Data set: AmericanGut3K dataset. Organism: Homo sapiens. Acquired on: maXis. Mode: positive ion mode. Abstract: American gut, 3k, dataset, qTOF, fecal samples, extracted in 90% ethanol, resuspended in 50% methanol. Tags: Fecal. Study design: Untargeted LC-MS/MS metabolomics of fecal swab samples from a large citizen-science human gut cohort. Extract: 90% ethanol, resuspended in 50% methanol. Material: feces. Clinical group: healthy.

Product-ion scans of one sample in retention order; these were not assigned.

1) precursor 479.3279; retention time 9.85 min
{"productMz": [87.0451, 95.0832, 98.9849, 116.9838, 124.9364, 125.8705, 173.0083, 243.2829, 332.8585, 334.1309, 432.3568, 435.2641, 435.3586, 476.3191, 479.3241], "rel_int": [15, 9, 38, 6, 6, 8, 5, 8, 10, 7, 12, 8, 6, 8, 100]}

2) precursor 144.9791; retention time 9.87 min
{"productMz": [87.0434, 121.9649, 131.9625, 144.9770], "rel_int": [4, 100, 16, 14]}

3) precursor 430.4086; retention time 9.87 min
{"productMz": [97.1014, 140.1015, 145.1042, 159.0767, 160.9964, 165.0881, 167.0723, 177.1489, 189.0902, 201.1626, 203.1393, 235.2360, 248.1880, 249.2510, 258.2222, 270.2762, 328.1372, 357.2528, 428.2020, 428.3028, 428.3770], "rel_int": [18, 29, 23, 20, 14, 53, 18, 26, 49, 26, 19, 16, 26, 17, 17, 20, 14, 18, 14, 100, 18]}

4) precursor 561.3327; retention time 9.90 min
{"productMz": [124.0872, 161.1303, 165.8545, 282.2788, 283.2800, 308.2585, 310.3070, 313.1952, 354.3691, 381.3615, 394.2086, 471.2916, 495.9665, 502.8968, 512.1337, 513.3719, 514.3046, 515.2236, 515.2758, 515.3099, 516.3398, 517.3336, 544.4313, 545.5032, 556.0373, 558.1006, 558.4509, 558.9736, 559.2474, 559.3813, 559.4727, 559.5204], "rel_int": [28, 6, 8, 9, 5, 5, 20, 4, 6, 7, 6, 5, 5, 9, 5, 4, 5, 8, 5, 33, 6, 4, 4, 3, 5, 6, 4, 4, 5, 100, 7, 14]}

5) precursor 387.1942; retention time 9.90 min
{"productMz": [80.9485, 90.9760, 114.0931, 238.1452, 266.1721, 284.1542, 284.2656, 293.0577, 320.9475, 340.9956, 341.1946, 384.2861, 384.6978, 385.1871, 385.2570, 387.1984], "rel_int": [10, 4, 6, 4, 7, 5, 5, 9, 4, 5, 10, 4, 4, 3, 57, 100]}

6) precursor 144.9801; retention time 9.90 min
{"productMz": [121.9654, 122.9675, 123.8869, 131.9587, 144.9781], "rel_int": [100, 6, 4, 17, 31]}

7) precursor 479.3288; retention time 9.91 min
{"productMz": [98.9842, 119.0902, 124.9358, 140.0683, 147.0818, 167.0685, 179.0887, 267.1721, 268.0517, 268.1768, 377.2149, 413.2121, 421.0212, 435.3628, 475.3560, 477.7676, 479.3245], "rel_int": [66, 12, 5, 7, 7, 4, 6, 22, 6, 7, 8, 8, 7, 11, 4, 4, 100]}

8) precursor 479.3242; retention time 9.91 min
{"productMz": [98.9836, 124.9403, 231.0258, 240.9597, 267.1699, 311.1307, 329.2333, 353.2306, 360.0055, 365.1548, 421.1949, 435.3519, 437.3744, 449.8084, 464.2980, 465.3719, 477.4686, 479.3207], "rel_int": [27, 5, 6, 5, 11, 9, 4, 4, 4, 5, 5, 5, 8, 6, 4, 5, 4, 100]}

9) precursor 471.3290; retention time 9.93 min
{"productMz": [87.0517, 134.9652, 135.1151, 143.9359, 276.2332, 353.2411, 425.2943, 430.4106, 431.9937, 469.2067, 469.3160, 471.3318], "rel_int": [5, 4, 4, 4, 5, 7, 3, 3, 7, 6, 5, 100]}

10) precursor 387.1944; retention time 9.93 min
{"productMz": [138.0376, 149.1342, 189.0676, 270.2283, 339.3093, 341.1936, 373.2809, 385.2567, 385.3170, 387.1984], "rel_int": [4, 5, 4, 4, 5, 33, 5, 22, 4, 100]}

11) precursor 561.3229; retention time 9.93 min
{"productMz": [80.9480, 124.0891, 147.1175, 156.0725, 184.0799, 222.8639, 229.2133, 233.1527, 242.2806, 245.2231, 253.1472, 263.1774, 263.2452, 264.2771, 282.2790, 310.3140, 369.7864, 375.0912, 391.1306, 397.1174, 457.2684, 458.9523, 469.3092, 471.6830, 482.2949, 496.9732, 515.3140, 523.0129, 543.4987, 546.5242, 559.1984, 559.3160, 559.3795, 559.5216, 559.7380, 561.3276], "rel_int": [3, 3, 5, 3, 4, 3, 3, 4, 4, 6, 6, 3, 5, 7, 10, 5, 4, 3, 3, 5, 7, 3, 3, 4, 5, 3, 8, 3, 6, 4, 4, 4, 81, 31, 3, 100]}

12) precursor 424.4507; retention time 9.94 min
{"productMz": [90.9743, 127.1437, 171.1335, 187.1132, 200.1997, 203.1797, 255.0490, 255.2309, 267.1979, 291.0679, 354.3720, 354.9733, 355.1371, 379.3067, 404.1195, 422.2357, 422.2799, 424.4536], "rel_int": [4, 3, 6, 4, 3, 3, 5, 3, 5, 4, 3, 4, 3, 3, 4, 3, 3, 100]}

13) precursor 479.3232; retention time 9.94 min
{"productMz": [89.0577, 98.9818, 124.9373, 142.9465, 143.0894, 161.1329, 162.9023, 176.0643, 176.1500, 227.1928, 239.2727, 267.1980, 285.1790, 308.9742, 368.0320, 421.2032, 464.4621, 469.3221, 476.4425, 477.1304, 479.3224], "rel_int": [5, 9, 6, 4, 8, 5, 3, 5, 5, 5, 6, 4, 4, 5, 3, 6, 3, 4, 4, 3, 100]}

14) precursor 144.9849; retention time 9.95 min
{"productMz": [100.1112, 103.0375, 121.9644, 123.9680, 129.0783, 131.9586], "rel_int": [5, 5, 100, 4, 4, 14]}

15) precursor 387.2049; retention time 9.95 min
{"productMz": [80.9452, 295.1818, 329.9413, 333.2101, 341.1927, 385.2558, 385.3032], "rel_int": [15, 21, 13, 12, 55, 100, 13]}

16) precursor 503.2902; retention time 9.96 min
{"productMz": [99.0430, 299.1422, 307.2672, 341.1960, 365.2781, 399.2446, 415.8935, 441.2177, 447.2778, 457.2707, 485.3410, 500.3292, 500.4395, 501.1930, 501.3088, 501.3790], "rel_int": [35, 52, 39, 31, 39, 61, 66, 45, 26, 29, 31, 42, 26, 29, 100, 97]}

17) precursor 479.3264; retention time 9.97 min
{"productMz": [98.9844, 116.9911, 124.9385, 168.1453, 179.1225, 182.1274, 191.8943, 195.1786, 203.1889, 219.1350, 226.2307, 268.1719, 281.2904, 307.0832, 311.1378, 312.1369, 329.1491, 355.2174, 359.2201, 375.0680, 420.2346, 421.1254, 421.2320, 435.3248, 460.3231, 462.4860, 465.3395, 477.0454, 479.3214], "rel_int": [55, 4, 4, 7, 4, 4, 5, 6, 3, 5, 6, 4, 4, 3, 11, 6, 3, 6, 4, 4, 4, 4, 5, 4, 3, 6, 4, 4, 100]}

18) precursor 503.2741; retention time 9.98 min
{"productMz": [91.0451, 106.9632, 122.0701, 224.1572, 239.1478, 252.8855, 355.2271, 379.2932, 436.1030, 457.2735, 464.9766, 476.9876, 499.3616, 500.3626, 500.4149, 501.1231, 501.3366, 501.4807, 503.2811], "rel_int": [4, 5, 5, 5, 3, 7, 5, 4, 4, 4, 3, 5, 3, 7, 6, 8, 24, 6, 100]}

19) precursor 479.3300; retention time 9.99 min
{"productMz": [98.9840, 115.0681, 119.0879, 124.9371, 126.9514, 133.9834, 136.1133, 167.1757, 191.1093, 200.1460, 208.8867, 216.9169, 267.1682, 295.2185, 308.8091, 311.1340, 312.1502, 357.2236, 385.2744, 409.1980, 435.3472, 477.3112, 477.7906], "rel_int": [100, 44, 24, 30, 32, 39, 39, 24, 50, 24, 20, 44, 40, 23, 28, 52, 35, 29, 29, 24, 29, 54, 20]}

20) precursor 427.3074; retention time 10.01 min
{"productMz": [85.1011, 90.9747, 91.1285, 135.0772, 137.0973, 177.0896, 229.2221, 233.2156, 290.9553, 296.1723, 383.2815, 424.4544, 425.1850, 425.2650, 425.3600, 425.4526], "rel_int": [68, 79, 32, 27, 30, 20, 37, 24, 23, 20, 23, 73, 36, 29, 21, 100]}

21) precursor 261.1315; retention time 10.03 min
{"productMz": [123.1166, 234.1266, 258.2721, 261.1313], "rel_int": [8, 6, 10, 100]}

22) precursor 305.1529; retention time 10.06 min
{"productMz": [90.9819, 91.0569, 138.9055, 261.9470, 286.1892, 303.1367, 305.1551], "rel_int": [6, 9, 5, 4, 6, 18, 100]}

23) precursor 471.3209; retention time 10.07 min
{"productMz": [104.9903, 123.1137, 133.0903, 285.8212, 300.9928, 303.0960, 304.9745, 328.0114, 354.9826, 404.9704, 419.2318, 466.5162, 468.3498, 469.2276, 469.3322], "rel_int": [68, 65, 85, 71, 71, 88, 100, 62, 68, 74, 71, 91, 68, 91, 71]}

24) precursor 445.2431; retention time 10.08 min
{"productMz": [87.0359, 90.9733, 108.0715, 109.0908, 139.0763, 140.0436, 213.1618, 226.1176, 311.3008, 316.1407, 341.1774, 399.2260, 400.2533, 401.2385, 425.0913, 425.9084, 426.9746, 428.2162, 439.1523, 442.3508, 442.7229, 443.0084, 443.2115, 443.2902, 443.3514, 443.3942, 445.2428], "rel_int": [4, 5, 4, 4, 3, 5, 5, 3, 4, 3, 2, 8, 8, 3, 4, 2, 4, 2, 3, 2, 4, 3, 3, 22, 8, 4, 100]}

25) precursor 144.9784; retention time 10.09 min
{"productMz": [121.9644, 129.0661, 131.9605, 132.9669, 144.9822], "rel_int": [100, 2, 17, 2, 32]}

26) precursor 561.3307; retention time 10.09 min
{"productMz": [116.1122, 124.0878, 153.0879, 158.9606, 186.0883, 197.1045, 269.1912, 282.2778, 284.1535, 304.9725, 310.3070, 349.1852, 365.3207, 383.2754, 399.2484, 436.3684, 457.2771, 469.3174, 471.8510, 475.3329, 479.3182, 480.3462, 507.4093, 514.3368, 515.3146, 516.3188, 518.9688, 531.9267, 555.6201, 557.8605, 558.2592, 559.0228, 559.2810, 559.3801, 559.5194, 561.3265], "rel_int": [5, 3, 5, 5, 5, 3, 4, 7, 3, 5, 5, 4, 4, 3, 6, 4, 6, 3, 6, 3, 3, 5, 5, 3, 7, 3, 5, 5, 3, 5, 9, 4, 5, 88, 37, 100]}

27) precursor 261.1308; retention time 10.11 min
{"productMz": [90.9739, 135.0029, 136.2523, 261.1288], "rel_int": [6, 4, 6, 100]}

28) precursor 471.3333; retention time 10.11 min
{"productMz": [230.1657, 237.0332, 251.1264, 271.2477, 323.1781, 408.2452, 429.0009, 431.9829, 468.1825, 471.3316], "rel_int": [9, 7, 5, 4, 4, 8, 5, 7, 5, 100]}

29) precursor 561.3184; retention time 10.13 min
{"productMz": [90.9742, 124.0859, 126.0683, 130.0847, 133.0868, 191.9053, 222.9757, 231.1989, 247.1655, 281.2363, 308.3231, 310.3077, 313.1979, 330.8523, 363.2498, 364.3935, 411.2789, 435.3423, 437.1979, 457.2615, 458.2873, 479.3412, 515.3177, 516.3129, 525.9580, 528.5312, 556.4426, 558.2716, 558.4465, 558.4800, 558.8284, 559.1075, 559.2871, 559.3805, 559.5103, 561.3234], "rel_int": [3, 4, 3, 3, 3, 3, 3, 3, 3, 3, 4, 6, 3, 10, 3, 3, 4, 5, 5, 4, 4, 4, 17, 6, 3, 3, 3, 3, 3, 4, 4, 3, 5, 73, 24, 100]}

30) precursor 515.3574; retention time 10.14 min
{"productMz": [132.9867, 133.0854, 139.0746, 147.0391, 158.9714, 285.1399, 289.1620, 328.3110, 377.1746, 467.3541, 469.3101, 472.4784, 499.2570, 512.2773, 512.4677, 512.5125, 513.1146, 513.3954, 513.5096, 515.3521], "rel_int": [4, 6, 10, 5, 5, 5, 6, 4, 5, 4, 6, 6, 7, 5, 5, 5, 6, 6, 7, 100]}

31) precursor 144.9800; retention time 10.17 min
{"productMz": [121.9652, 123.9700, 131.9609, 144.9822], "rel_int": [100, 5, 21, 53]}

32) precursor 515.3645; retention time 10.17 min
{"productMz": [89.0575, 115.1288, 171.1371, 190.9029, 259.1348, 281.2892, 428.2682, 440.0527, 444.2898, 445.3047, 448.9455, 473.2023, 498.4279, 499.4990, 507.9752, 511.7623, 512.4319, 512.4922, 512.5710, 513.3340, 513.3846, 513.4924], "rel_int": [40, 54, 48, 65, 52, 35, 44, 69, 46, 33, 42, 42, 79, 33, 56, 50, 46, 48, 48, 100, 50, 44]}

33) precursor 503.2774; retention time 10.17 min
{"productMz": [115.9603, 148.9340, 165.1141, 209.1126, 216.9197, 229.0733, 266.9773, 327.2301, 356.9768, 357.2604, 399.2298, 437.1860, 438.1473, 457.2290, 457.2807, 500.3549, 501.2596, 501.3311, 503.2818], "rel_int": [4, 3, 3, 3, 3, 3, 2, 4, 2, 4, 4, 2, 2, 3, 6, 3, 6, 11, 100]}

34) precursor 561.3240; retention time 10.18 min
{"productMz": [88.0448, 124.0892, 167.0690, 201.1666, 216.9181, 222.9750, 226.9499, 227.1614, 241.1179, 262.2531, 299.3090, 310.3203, 313.1866, 323.2247, 326.8731, 330.8394, 353.2221, 369.2359, 400.2395, 442.3473, 457.2942, 470.3192, 501.1509, 502.7722, 503.3365, 515.3225, 516.3237, 522.1593, 527.4815, 528.2252, 557.5991, 558.0064, 558.4186, 559.3798, 559.5198, 561.3242], "rel_int": [4, 4, 3, 3, 2, 3, 2, 2, 6, 3, 2, 4, 2, 2, 2, 4, 3, 2, 3, 4, 2, 2, 4, 2, 5, 6, 3, 2, 2, 2, 2, 2, 3, 92, 25, 100]}

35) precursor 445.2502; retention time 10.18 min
{"productMz": [87.0444, 279.0003, 315.1287, 317.0858, 341.1943, 376.2214, 379.0195, 399.2560, 400.6843, 401.1821, 401.2508, 433.8309, 442.7236, 443.2912, 443.3400], "rel_int": [16, 25, 16, 19, 33, 17, 19, 26, 13, 14, 20, 13, 15, 100, 67]}

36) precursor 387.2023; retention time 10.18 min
{"productMz": [82.9462, 135.9760, 161.0122, 200.8570, 283.1544, 299.1515, 318.9965, 322.0125, 325.0726, 341.1975, 385.2516, 385.4370, 387.1982], "rel_int": [3, 3, 2, 2, 8, 3, 2, 3, 3, 14, 20, 3, 100]}

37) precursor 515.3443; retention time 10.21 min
{"productMz": [89.0644, 93.0672, 107.9705, 242.2916, 256.2611, 266.2508, 314.9818, 372.9680, 375.3078, 411.0936, 411.2664, 427.2491, 444.7104, 447.2864, 457.2059, 470.3101, 511.3439, 512.2639, 512.5101, 513.3006, 513.3951, 513.4310, 513.5128], "rel_int": [56, 58, 62, 86, 96, 40, 42, 44, 62, 36, 58, 42, 56, 42, 82, 48, 54, 40, 72, 100, 72, 62, 88]}

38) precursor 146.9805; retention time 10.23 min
{"productMz": [123.9433, 123.9646, 132.9573, 133.9603, 146.9780], "rel_int": [4, 100, 6, 15, 12]}

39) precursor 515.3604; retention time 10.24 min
{"productMz": [91.0592, 108.0794, 249.1397, 256.2584, 258.9930, 263.1263, 278.8151, 281.1293, 284.2770, 345.0984, 365.1327, 446.2916, 449.2008, 495.8610, 512.2572, 512.3698, 512.5154, 512.9789, 515.3549], "rel_int": [5, 3, 6, 5, 4, 3, 3, 5, 4, 2, 4, 3, 4, 5, 3, 3, 4, 4, 100]}

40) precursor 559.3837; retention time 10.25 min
{"productMz": [87.0386, 132.0994, 139.0746, 149.1021, 175.0943, 203.1256, 206.1098, 221.0726, 226.9582, 230.9451, 243.2636, 266.9986, 299.1434, 304.2706, 311.3018, 321.1307, 390.1768, 426.9211, 455.3536, 457.2804, 468.2869, 469.2963, 469.3435, 515.3182, 515.3664, 535.3736, 535.9609, 556.5587, 556.5865, 557.3646, 559.3826], "rel_int": [5, 4, 3, 7, 6, 3, 5, 6, 4, 4, 4, 3, 6, 5, 4, 5, 4, 3, 3, 4, 6, 5, 6, 14, 5, 4, 3, 4, 5, 4, 100]}
